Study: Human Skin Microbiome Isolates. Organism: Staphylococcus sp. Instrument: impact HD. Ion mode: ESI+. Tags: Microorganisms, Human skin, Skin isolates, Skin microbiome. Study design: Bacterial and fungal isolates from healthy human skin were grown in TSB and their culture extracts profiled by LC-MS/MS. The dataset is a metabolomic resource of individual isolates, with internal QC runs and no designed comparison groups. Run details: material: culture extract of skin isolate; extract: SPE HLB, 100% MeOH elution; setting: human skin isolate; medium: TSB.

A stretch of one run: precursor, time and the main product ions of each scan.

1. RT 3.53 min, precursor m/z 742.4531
m/z 155.058(47); 183.129(80); 211.126(100); 231.154(34); 324.218(43); 441.302(83); 484.288(27); 512.284(29); 625.371(30); 742.453(33).

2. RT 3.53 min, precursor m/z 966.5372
m/z 263.125(16); 360.183(100); 361.186(23); 381.206(5); 409.202(16); 410.205(4); 480.278(5); 508.274(21); 509.277(6); 607.345(8).

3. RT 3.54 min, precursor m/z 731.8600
m/z 169.111(54); 197.109(45); 226.138(24); 231.154(18); 263.125(100); 264.128(18); 559.327(21); 615.871(26); 616.372(18); 672.413(15).

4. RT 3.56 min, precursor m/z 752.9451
m/z 195.093(2); 211.126(3); 263.125(32); 264.128(5); 360.183(100); 361.186(25); 362.189(4); 459.256(3); 638.352(4); 751.438(6).

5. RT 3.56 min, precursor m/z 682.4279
m/z 86.064(52); 183.129(55); 185.144(87); 211.126(72); 213.141(48); 231.153(100); 441.302(61); 510.800(74); 511.301(50); 567.343(44).

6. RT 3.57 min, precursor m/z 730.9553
m/z 169.111(100); 197.109(81); 231.153(30); 310.201(23); 510.800(23); 559.328(32); 559.830(22); 615.872(35); 616.373(33); 730.955(53).

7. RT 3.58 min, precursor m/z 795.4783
m/z 86.064(31); 183.129(31); 211.126(37); 231.153(69); 280.152(43); 326.160(32); 393.243(33); 439.250(29); 441.301(45); 795.477(100).

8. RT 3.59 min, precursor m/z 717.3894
m/z 169.111(21); 245.098(100); 310.129(18); 381.206(30); 409.202(60); 455.261(18); 508.274(51); 583.323(55); 584.326(21); 607.345(16).

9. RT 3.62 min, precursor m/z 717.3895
m/z 169.111(22); 189.067(45); 245.097(100); 310.128(19); 381.205(30); 409.201(52); 455.261(18); 508.273(42); 583.323(44); 584.319(18).

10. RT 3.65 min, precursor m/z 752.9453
m/z 195.093(3); 211.126(3); 263.125(37); 264.128(6); 360.183(100); 361.186(25); 362.189(4); 459.256(3); 638.352(4); 751.438(5).

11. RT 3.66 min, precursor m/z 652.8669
m/z 116.042(41); 169.111(51); 310.128(41); 342.172(47); 381.205(54); 409.202(100); 455.260(50); 508.273(71); 583.323(70); 584.326(26).

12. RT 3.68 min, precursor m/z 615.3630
m/z 116.042(92); 120.053(48); 195.093(35); 226.102(35); 227.086(45); 245.113(39); 342.172(100); 427.264(39); 455.261(72); 583.323(78).

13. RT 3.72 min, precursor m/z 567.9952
m/z 70.030(23); 86.064(34); 169.111(100); 183.128(19); 197.109(32); 231.153(29); 338.125(41); 409.201(34); 437.198(44); 510.800(21).

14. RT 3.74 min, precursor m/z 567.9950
m/z 70.030(24); 86.064(32); 169.111(100); 183.128(18); 197.109(27); 231.154(28); 338.125(37); 409.202(26); 437.197(36); 510.799(18).

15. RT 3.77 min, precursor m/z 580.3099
m/z 70.030(52); 86.064(86); 118.058(32); 169.111(100); 195.057(32); 197.109(29); 231.154(53); 263.125(38); 424.206(36); 500.283(32).

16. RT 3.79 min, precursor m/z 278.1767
m/z 91.023(50); 105.040(55); 117.042(69); 155.062(39); 179.064(39); 191.065(100); 203.066(34); 205.081(55); 218.091(74); 233.115(75).

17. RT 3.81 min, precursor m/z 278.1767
m/z 91.022(43); 105.040(51); 117.042(63); 155.062(39); 179.063(37); 191.065(100); 203.066(34); 205.082(54); 218.091(67); 233.116(67).

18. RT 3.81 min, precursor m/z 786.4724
m/z 86.064(57); 183.129(56); 211.125(71); 231.153(100); 280.153(33); 393.242(40); 441.302(63); 478.260(45); 566.317(34); 614.846(29).

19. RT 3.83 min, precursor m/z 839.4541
m/z 169.112(25); 227.085(28); 381.207(38); 409.201(91); 480.278(24); 489.234(31); 508.274(100); 509.276(28); 583.323(49); 607.343(37).

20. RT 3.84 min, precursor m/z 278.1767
m/z 91.022(50); 105.040(59); 117.041(70); 155.062(47); 178.056(37); 191.065(100); 205.082(57); 218.091(72); 233.115(64); 278.176(37).

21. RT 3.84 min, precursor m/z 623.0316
m/z 189.067(16); 393.963(23); 413.970(14); 415.966(13); 455.982(20); 475.990(22); 477.985(38); 540.004(100); 558.016(33); 623.032(93).

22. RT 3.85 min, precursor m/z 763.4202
m/z 86.027(9); 86.064(13); 120.053(7); 171.054(7); 188.083(8); 189.066(100); 190.070(9); 263.125(9); 360.183(16); 737.422(7).

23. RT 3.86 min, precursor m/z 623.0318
m/z 189.066(16); 331.943(14); 393.963(22); 413.971(15); 455.983(19); 475.990(24); 477.984(39); 540.004(100); 558.015(32); 623.032(83).

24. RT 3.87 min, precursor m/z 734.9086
m/z 70.029(7); 86.028(7); 86.064(15); 120.053(11); 171.055(8); 189.066(100); 190.069(9); 263.125(7); 644.008(7); 680.401(9).

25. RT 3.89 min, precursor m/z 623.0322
m/z 331.943(13); 393.963(25); 413.970(17); 415.965(14); 455.982(22); 475.989(24); 477.985(40); 540.004(100); 558.015(35); 623.032(87).

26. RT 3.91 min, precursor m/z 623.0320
m/z 331.944(14); 393.964(25); 413.971(16); 415.966(14); 455.982(21); 475.990(24); 477.985(39); 540.004(100); 558.015(33); 623.031(83).

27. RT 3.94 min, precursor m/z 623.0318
m/z 189.066(16); 393.963(25); 413.970(16); 415.966(14); 455.983(20); 475.989(25); 477.985(37); 540.003(100); 558.014(34); 623.031(85).

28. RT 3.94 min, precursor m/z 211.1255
m/z 70.030(50); 86.063(24); 98.029(42); 114.063(25); 138.102(67); 153.042(22); 154.049(100); 155.130(19); 183.129(32); 211.125(77).

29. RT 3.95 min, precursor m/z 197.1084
m/z 70.030(47); 72.047(12); 98.029(50); 98.946(16); 124.084(48); 141.113(17); 153.042(18); 154.049(100); 169.111(42); 197.107(33).

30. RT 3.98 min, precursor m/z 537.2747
m/z 70.029(32); 84.047(52); 120.053(35); 129.076(63); 136.050(31); 169.111(44); 226.138(34); 263.124(100); 264.129(24); 535.318(31).

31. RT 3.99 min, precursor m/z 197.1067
m/z 70.030(27); 72.046(16); 98.029(44); 98.945(11); 100.046(13); 124.085(42); 126.004(15); 141.112(13); 153.041(20); 154.049(100).

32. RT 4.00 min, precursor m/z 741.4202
m/z 120.053(10); 227.099(11); 255.098(58); 256.103(12); 283.095(100); 284.098(18); 380.152(92); 381.157(21); 465.244(11); 493.240(21).

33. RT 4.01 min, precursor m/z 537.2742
m/z 70.030(33); 120.054(28); 129.076(46); 136.051(18); 169.112(37); 226.138(34); 263.124(100); 264.127(32); 389.177(19); 535.314(22).

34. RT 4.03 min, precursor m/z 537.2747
m/z 70.030(59); 84.048(30); 129.075(42); 136.050(33); 169.111(41); 226.137(34); 245.112(23); 263.124(100); 389.178(27); 535.325(32).

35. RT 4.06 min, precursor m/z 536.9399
m/z 70.029(32); 84.048(26); 120.054(22); 129.075(58); 169.112(35); 197.108(24); 226.139(30); 263.124(100); 264.130(36); 535.318(24).

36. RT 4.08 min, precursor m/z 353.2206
m/z 84.048(13); 110.042(13); 130.976(12); 145.074(11); 159.094(12); 185.111(19); 259.154(16); 270.170(17); 351.202(28); 353.218(100).

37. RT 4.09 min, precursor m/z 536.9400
m/z 70.030(39); 110.042(23); 120.052(25); 129.075(52); 169.111(27); 197.108(26); 226.137(32); 263.125(100); 389.176(24); 535.319(28).

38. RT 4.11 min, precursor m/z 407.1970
m/z 70.029(6); 110.044(5); 129.075(9); 197.110(10); 211.122(8); 231.108(5); 263.067(6); 351.129(16); 352.138(4); 407.196(100).

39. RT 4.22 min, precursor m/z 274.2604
m/z 88.044(7); 102.061(6); 106.057(5); 117.042(5); 130.975(9); 191.066(6); 230.231(5); 256.248(14); 257.255(5); 274.259(100).

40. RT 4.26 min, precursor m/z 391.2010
m/z 70.030(2); 84.048(2); 110.042(3); 120.050(1); 130.978(2); 148.987(2); 171.033(1); 197.109(1); 389.213(10); 391.201(100).

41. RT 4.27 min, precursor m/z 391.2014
m/z 110.042(2); 120.052(2); 130.979(2); 148.989(2); 205.017(2); 259.156(2); 303.111(2); 373.177(2); 389.212(16); 391.202(100).

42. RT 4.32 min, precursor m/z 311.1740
m/z 111.015(9); 148.987(14); 153.030(22); 181.026(7); 181.101(8); 191.089(15); 209.098(100); 210.101(11); 237.099(9); 309.120(6).

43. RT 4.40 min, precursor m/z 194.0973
m/z 70.030(6); 98.029(7); 106.035(6); 124.084(9); 134.034(82); 150.031(33); 151.039(100); 154.049(15); 166.064(17); 179.073(20).

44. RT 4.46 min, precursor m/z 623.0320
m/z 331.943(14); 393.963(24); 413.971(15); 415.966(15); 455.982(22); 475.989(24); 477.985(41); 540.004(100); 558.015(32); 623.032(81).

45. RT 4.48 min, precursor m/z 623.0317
m/z 331.943(14); 393.963(28); 413.970(16); 415.965(15); 455.982(22); 475.989(24); 477.985(39); 540.004(100); 558.015(32); 623.031(83).

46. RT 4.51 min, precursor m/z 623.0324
m/z 331.944(12); 393.964(26); 413.970(15); 415.966(14); 455.983(19); 475.989(24); 477.985(38); 540.004(100); 558.015(32); 623.031(82).

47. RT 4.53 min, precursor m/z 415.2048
m/z 91.022(5); 107.056(11); 119.057(100); 120.061(14); 133.037(3); 135.054(14); 136.058(3).

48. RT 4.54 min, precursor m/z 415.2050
m/z 91.023(5); 103.023(2); 107.056(11); 117.042(2); 119.058(100); 120.061(14); 133.037(2); 135.054(15).

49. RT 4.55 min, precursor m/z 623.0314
m/z 331.944(11); 393.963(22); 413.971(14); 415.966(14); 455.982(19); 475.990(23); 477.985(35); 540.004(100); 558.015(31); 623.031(85).

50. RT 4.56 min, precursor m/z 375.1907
m/z 179.031(8); 211.060(18); 302.122(7); 319.125(10); 343.163(56); 344.166(17); 358.187(89); 359.191(25); 360.187(5); 375.190(100).

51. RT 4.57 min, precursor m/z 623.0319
m/z 331.944(12); 393.964(24); 413.970(15); 415.965(15); 455.982(21); 475.989(23); 477.985(39); 540.004(100); 558.015(32); 623.032(91).

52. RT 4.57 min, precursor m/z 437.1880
m/z 303.108(3); 358.186(2); 375.190(5); 397.173(41); 398.178(9); 399.175(2); 415.184(8); 416.188(2); 421.180(2); 437.187(100).

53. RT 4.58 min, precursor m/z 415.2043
m/z 91.022(3); 107.057(10); 117.042(3); 119.057(100); 120.061(12); 130.975(3); 135.054(14); 285.128(3); 303.137(3); 375.194(3).

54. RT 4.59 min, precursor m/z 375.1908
m/z 179.031(11); 211.060(19); 302.122(7); 319.125(12); 343.163(75); 344.166(22); 358.187(100); 359.190(30); 360.188(6); 375.190(90).

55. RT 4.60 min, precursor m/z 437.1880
m/z 70.030(7); 129.074(6); 183.129(8); 229.137(7); 375.189(11); 397.173(100); 398.176(25); 415.185(21); 416.189(6); 437.185(52).

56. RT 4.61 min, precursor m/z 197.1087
m/z 70.029(41); 95.018(12); 98.028(47); 121.000(24); 124.086(38); 141.112(12); 153.042(22); 154.049(100); 169.110(26); 197.110(47).

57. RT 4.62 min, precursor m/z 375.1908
m/z 179.031(10); 211.060(18); 302.122(8); 319.125(11); 343.163(68); 344.166(20); 358.187(100); 359.191(29); 360.188(7); 375.190(87).

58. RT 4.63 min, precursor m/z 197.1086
m/z 70.029(32); 98.029(73); 100.045(19); 121.002(19); 124.086(35); 141.113(27); 153.043(26); 154.049(100); 169.109(17); 197.107(38).

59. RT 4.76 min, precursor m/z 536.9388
m/z 70.029(5); 129.075(8); 263.124(18); 405.152(7); 443.173(14); 461.183(100); 462.188(18); 463.187(6); 479.195(30); 480.199(8).

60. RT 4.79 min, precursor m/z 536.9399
m/z 70.029(7); 129.075(10); 240.118(5); 263.123(17); 443.172(21); 461.183(100); 462.186(21); 463.183(6); 479.196(28); 534.383(6).

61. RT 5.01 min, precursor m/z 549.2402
m/z 229.139(31); 419.171(35); 437.182(15); 457.187(28); 458.189(12); 475.198(100); 476.201(20); 493.208(29); 494.215(11); 547.356(36).

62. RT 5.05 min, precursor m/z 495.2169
m/z 105.003(73); 106.008(4); 195.064(4); 211.060(20); 373.172(5); 419.175(4); 439.152(18); 440.157(8); 478.216(5); 495.216(100).

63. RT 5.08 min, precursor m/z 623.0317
m/z 331.944(14); 393.964(23); 413.970(15); 415.966(13); 455.982(21); 475.989(23); 477.985(41); 540.004(100); 558.015(34); 623.031(82).

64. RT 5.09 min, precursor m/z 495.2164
m/z 105.004(79); 106.006(9); 154.992(4); 211.062(17); 373.174(4); 419.169(4); 439.151(14); 440.156(7); 478.210(6); 495.215(100).

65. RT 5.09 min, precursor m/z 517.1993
m/z 84.047(5); 86.062(8); 129.076(7); 130.978(6); 143.094(7); 184.050(8); 515.369(13); 517.199(100).

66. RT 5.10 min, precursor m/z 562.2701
m/z 84.048(8); 110.041(7); 120.054(8); 129.075(13); 130.975(8); 148.989(9); 283.250(100); 284.252(29); 482.304(7); 489.217(13).

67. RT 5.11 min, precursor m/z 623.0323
m/z 331.944(13); 393.964(24); 413.970(15); 415.966(13); 455.983(19); 475.989(22); 477.985(39); 540.004(100); 558.015(33); 623.031(80).

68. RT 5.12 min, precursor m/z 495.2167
m/z 105.004(65); 106.006(7); 195.063(6); 211.058(10); 439.151(18); 440.156(11); 475.201(6); 478.210(6); 493.306(5); 495.216(100).

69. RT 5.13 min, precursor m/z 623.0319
m/z 331.943(15); 393.963(25); 413.970(15); 415.967(15); 455.982(21); 475.989(27); 477.985(38); 540.004(100); 558.014(33); 623.032(87).

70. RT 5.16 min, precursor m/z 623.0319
m/z 331.944(14); 393.963(25); 413.970(15); 415.965(14); 455.984(18); 475.990(23); 477.985(38); 540.004(100); 558.015(31); 623.032(80).

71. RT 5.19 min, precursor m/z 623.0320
m/z 331.943(12); 393.963(23); 413.970(16); 415.966(13); 455.983(21); 475.990(25); 477.985(38); 540.004(100); 558.015(33); 623.032(81).

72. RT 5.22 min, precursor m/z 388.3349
m/z 70.031(5); 88.043(4); 114.063(11); 132.076(85); 133.079(10); 150.086(8); 283.251(100); 284.253(26); 285.254(3); 388.335(17).

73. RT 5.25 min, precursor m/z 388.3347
m/z 70.030(9); 83.051(5); 114.063(12); 130.977(8); 132.075(80); 150.091(6); 283.249(100); 284.253(34); 285.253(5); 388.332(19).

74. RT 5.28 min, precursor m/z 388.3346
m/z 114.062(18); 132.075(81); 148.988(9); 207.014(17); 223.047(20); 225.026(77); 283.249(100); 284.254(30); 299.051(16); 388.331(11).

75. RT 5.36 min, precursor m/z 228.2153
m/z 70.030(6); 83.051(4); 88.043(12); 93.036(4); 102.062(7); 148.062(4); 228.215(100).

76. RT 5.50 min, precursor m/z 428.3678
m/z 95.055(4); 99.013(3); 121.076(3); 309.267(100); 310.269(26); 311.282(9); 324.317(4); 428.371(7).

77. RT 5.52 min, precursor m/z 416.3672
m/z 111.089(2); 283.250(51); 284.254(12); 297.268(100); 298.270(25); 416.365(8).

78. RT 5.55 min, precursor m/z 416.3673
m/z 83.052(3); 283.250(100); 284.253(23); 285.257(2); 297.267(79); 298.271(17); 299.272(3); 416.367(8).

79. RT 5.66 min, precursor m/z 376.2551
m/z 86.028(17); 117.041(20); 119.057(48); 131.058(18); 145.076(100); 146.080(10); 159.094(36); 171.095(8); 185.114(8); 376.256(8).

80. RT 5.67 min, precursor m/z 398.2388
m/z 283.250(6); 297.266(5); 396.221(5); 398.238(100).

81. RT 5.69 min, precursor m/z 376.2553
m/z 86.028(19); 117.041(22); 119.057(75); 131.059(18); 145.076(100); 146.080(15); 157.077(8); 159.093(48); 160.098(8); 376.255(8).

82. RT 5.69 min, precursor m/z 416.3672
m/z 88.043(5); 114.064(10); 132.076(80); 133.077(10); 150.088(7); 251.030(8); 283.256(6); 311.283(100); 312.287(21); 416.366(17).

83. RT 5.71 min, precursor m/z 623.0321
m/z 331.944(13); 393.964(25); 413.971(17); 415.966(14); 455.982(20); 475.990(24); 477.985(38); 540.004(100); 558.015(34); 623.032(77).

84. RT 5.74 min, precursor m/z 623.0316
m/z 331.944(14); 393.963(24); 413.970(14); 415.966(14); 455.984(21); 475.989(23); 477.985(40); 540.005(100); 558.015(35); 623.031(91).

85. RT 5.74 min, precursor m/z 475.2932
m/z 147.089(3); 251.031(100); 252.034(14); 253.033(3); 269.046(2); 307.097(85); 308.102(15); 363.162(60); 364.167(20); 419.228(2).

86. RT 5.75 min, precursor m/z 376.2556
m/z 86.028(23); 117.041(17); 119.058(72); 120.061(7); 131.059(20); 133.073(9); 145.076(100); 146.080(8); 159.092(51); 204.157(10).

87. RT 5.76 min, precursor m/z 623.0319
m/z 331.944(13); 393.964(26); 413.970(16); 415.967(14); 455.982(19); 475.990(24); 477.985(40); 540.003(100); 558.014(32); 623.031(92).

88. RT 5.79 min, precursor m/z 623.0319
m/z 331.944(12); 393.964(24); 413.970(14); 415.965(14); 455.983(21); 475.990(23); 477.985(40); 540.004(100); 558.016(33); 623.032(85).

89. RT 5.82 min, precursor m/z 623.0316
m/z 331.944(11); 393.964(23); 413.971(14); 415.967(14); 455.982(21); 475.989(24); 477.985(39); 540.004(100); 558.015(34); 623.031(82).

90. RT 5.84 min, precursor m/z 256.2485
m/z 88.043(13); 102.062(12); 130.097(3); 144.115(3); 256.249(100).

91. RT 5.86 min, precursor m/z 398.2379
m/z 311.282(100); 312.289(15); 398.239(13).

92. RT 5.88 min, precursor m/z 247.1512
m/z 70.029(4); 107.030(10); 120.053(30); 124.059(100); 125.061(6); 148.062(25); 154.050(18); 165.089(8).

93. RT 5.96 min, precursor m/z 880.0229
m/z 86.063(24); 189.103(36); 289.073(33); 374.167(33); 402.164(100); 403.168(29); 501.237(54); 531.345(21); 602.289(25); 784.392(20).

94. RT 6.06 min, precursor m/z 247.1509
m/z 83.026(5); 98.027(5); 103.024(5); 120.053(21); 124.059(100); 148.063(17); 153.041(5); 154.051(13); 165.091(6).

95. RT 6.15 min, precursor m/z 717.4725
m/z 194.983(100); 283.252(3); 475.237(3); 519.262(3); 523.469(14); 524.466(7); 525.481(2); 545.447(6); 546.461(3); 717.473(10).

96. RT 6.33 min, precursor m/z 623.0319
m/z 331.944(14); 393.963(24); 413.971(17); 415.967(16); 455.983(23); 475.990(22); 477.985(38); 540.004(100); 558.014(33); 623.032(80).

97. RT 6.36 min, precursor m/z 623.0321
m/z 331.943(13); 393.964(24); 413.970(16); 415.966(14); 455.983(22); 475.990(24); 477.985(39); 540.004(100); 558.014(29); 623.031(78).

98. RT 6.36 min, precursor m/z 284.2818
m/z 71.050(3); 83.053(3); 85.067(2); 86.028(3); 88.043(7); 100.044(2); 102.061(10); 135.090(2); 158.131(2); 284.282(100).

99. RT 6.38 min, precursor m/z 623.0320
m/z 331.943(13); 393.963(26); 413.972(16); 415.966(14); 455.982(20); 475.990(22); 477.986(39); 540.004(100); 558.015(30); 623.031(79).

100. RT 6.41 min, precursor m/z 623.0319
m/z 331.943(14); 393.964(24); 413.970(16); 415.967(16); 455.983(20); 475.990(25); 477.986(38); 540.004(100); 558.015(35); 623.032(83).

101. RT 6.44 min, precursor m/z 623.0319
m/z 331.943(14); 393.964(24); 413.970(15); 415.965(13); 455.983(19); 475.989(23); 477.986(40); 540.004(100); 558.016(32); 623.032(78).

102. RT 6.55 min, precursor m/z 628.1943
m/z 223.045(47); 225.027(32); 284.997(42); 285.997(15); 299.050(51); 300.052(14); 355.060(100); 356.062(42); 357.056(20); 359.021(25).

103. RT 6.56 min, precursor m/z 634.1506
m/z 223.046(15); 225.044(11); 299.050(12); 355.060(11); 356.063(13); 357.059(28); 358.062(13); 359.057(10); 361.018(14); 634.151(100).

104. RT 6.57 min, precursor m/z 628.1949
m/z 223.047(56); 225.026(40); 266.984(21); 284.997(62); 299.050(72); 300.051(20); 355.061(100); 356.060(39); 357.061(19); 359.019(31).

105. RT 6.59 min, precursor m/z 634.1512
m/z 223.048(15); 284.995(12); 286.995(16); 299.049(13); 301.047(12); 302.050(12); 356.062(14); 357.057(20); 358.055(23); 634.149(100).

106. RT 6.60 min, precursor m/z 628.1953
m/z 223.046(57); 225.026(50); 281.039(20); 284.997(60); 299.050(76); 300.048(27); 355.062(100); 356.061(47); 357.060(20); 359.018(36).

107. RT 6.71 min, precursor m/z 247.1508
m/z 83.027(4); 103.024(5); 107.031(9); 120.054(15); 124.060(100); 125.061(6); 148.063(32); 154.051(19); 165.090(10); 189.095(4).

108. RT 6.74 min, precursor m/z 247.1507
m/z 83.028(5); 98.031(4); 107.030(5); 120.054(14); 124.060(100); 148.062(25); 154.049(8); 165.091(7); 172.088(4); 189.096(4).

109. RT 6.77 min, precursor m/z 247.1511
m/z 103.023(4); 107.031(6); 120.053(9); 124.060(100); 125.061(5); 148.061(24); 154.049(14); 165.092(9); 189.093(3).

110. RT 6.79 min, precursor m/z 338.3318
m/z 69.034(49); 83.053(100); 93.038(53); 95.054(57); 97.070(80); 107.056(47); 111.051(58); 114.062(43); 121.073(58); 135.091(77).

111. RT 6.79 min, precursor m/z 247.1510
m/z 70.029(3); 98.030(7); 107.030(14); 120.052(20); 124.060(100); 125.063(6); 148.062(25); 154.048(13); 165.091(7); 189.094(4).

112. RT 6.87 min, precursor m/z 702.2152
m/z 194.982(51); 223.046(47); 284.996(36); 299.050(54); 355.061(100); 356.062(50); 357.059(22); 359.020(48); 371.092(22); 429.083(23).

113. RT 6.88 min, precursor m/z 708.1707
m/z 223.047(8); 284.998(7); 287.000(7); 301.046(13); 355.061(9); 356.062(12); 357.060(18); 361.018(12); 537.485(7); 708.173(100).

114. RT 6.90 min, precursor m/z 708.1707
m/z 286.992(10); 299.053(9); 301.043(13); 355.062(12); 356.059(14); 357.059(25); 358.063(13); 360.023(8); 361.019(11); 708.170(100).

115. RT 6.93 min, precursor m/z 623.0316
m/z 351.951(11); 393.963(27); 413.971(16); 415.966(14); 455.984(20); 475.990(25); 477.985(38); 540.004(100); 558.015(33); 623.032(73).

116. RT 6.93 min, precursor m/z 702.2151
m/z 194.983(32); 223.046(50); 225.028(22); 284.997(32); 299.048(55); 355.061(100); 356.061(31); 359.019(48); 360.021(21); 371.092(21).

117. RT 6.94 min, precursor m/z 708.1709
m/z 194.983(11); 223.047(9); 301.047(11); 355.061(9); 356.060(12); 357.058(17); 358.058(19); 361.023(10); 537.489(11); 708.170(100).

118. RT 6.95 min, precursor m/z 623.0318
m/z 331.944(12); 393.963(23); 413.972(15); 415.966(14); 455.982(19); 475.989(22); 477.985(36); 540.003(100); 558.015(30); 623.031(79).
